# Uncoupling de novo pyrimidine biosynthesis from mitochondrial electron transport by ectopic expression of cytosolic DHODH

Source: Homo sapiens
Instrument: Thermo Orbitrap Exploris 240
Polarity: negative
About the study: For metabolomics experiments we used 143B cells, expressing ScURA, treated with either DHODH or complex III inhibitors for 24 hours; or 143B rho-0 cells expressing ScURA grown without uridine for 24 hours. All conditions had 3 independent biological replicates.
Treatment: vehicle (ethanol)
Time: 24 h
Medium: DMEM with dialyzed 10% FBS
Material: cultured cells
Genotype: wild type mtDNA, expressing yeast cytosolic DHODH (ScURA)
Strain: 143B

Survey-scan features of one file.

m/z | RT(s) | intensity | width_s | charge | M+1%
185.155 | 437 | 1.4e5 | 14 | - | -
219.034 | 437 | 1.4e5 | 7 | - | -
143.035 | 438 | 7.2e5 | 17 | - | -
73.030 | 438 | 7.0e5 | 34 | - | -
171.139 | 438 | 4.3e5 | 56 | - | -
60.009 | 438 | 3.0e5 | 40 | - | -
638.204 | 438 | 2.1e5 | 10 | - | -
348.106 | 438 | 1.7e5 | 9 | - | -
95.014 | 438 | 1.7e5 | 20 | - | -
387.164 | 439 | 3.9e5 | 6 | - | -
249.109 | 439 | 3.2e5 | 7 | - | -
60.984 | 439 | 3.0e5 | 18 | - | -
390.143 | 439 | 2.7e5 | 7 | - | -
268.104 | 439 | 2.4e5 | 6 | - | -
242.052 | 440 | 1.4e6 | 17 | - | -
169.098 | 440 | 2.2e5 | 8 | - | -
473.239 | 440 | 1.6e5 | 7 | - | -
310.126 | 441 | 1.0e6 | 6 | - | -
366.108 | 441 | 7.7e5 | 25 | - | -
130.062 | 441 | 2.8e5 | 8 | - | -
293.176 | 441 | 2.3e5 | 20 | - | -
283.030 | 441 | 2.2e5 | 6 | - | -
381.102 | 441 | 1.6e5 | 16 | - | -
547.168 | 442 | 7.6e5 | 13 | 1 | 31
119.035 | 442 | 7.2e5 | 16 | - | -
277.033 | 442 | 6.4e5 | 11 | - | -
368.108 | 442 | 6.0e5 | 15 | - | -
188.068 | 442 | 4.5e5 | 9 | - | -
383.100 | 442 | 3.7e5 | 10 | - | -
141.017 | 442 | 2.5e5 | 8 | - | -
546.172 | 442 | 2.1e5 | 7 | - | -
463.092 | 442 | 1.7e5 | 6 | - | -
563.179 | 442 | 1.7e5 | 7 | - | -
350.040 | 442 | 1.6e5 | 5 | - | -
174.957 | 443 | 8.4e5 | 20 | - | -
417.187 | 443 | 6.3e5 | 18 | 1 | 29
85.030 | 443 | 4.6e5 | 20 | - | -
170.997 | 443 | 3.1e5 | 47 | - | -
684.084 | 443 | 2.1e5 | 6 | - | -
377.001 | 443 | 1.9e5 | 7 | - | -
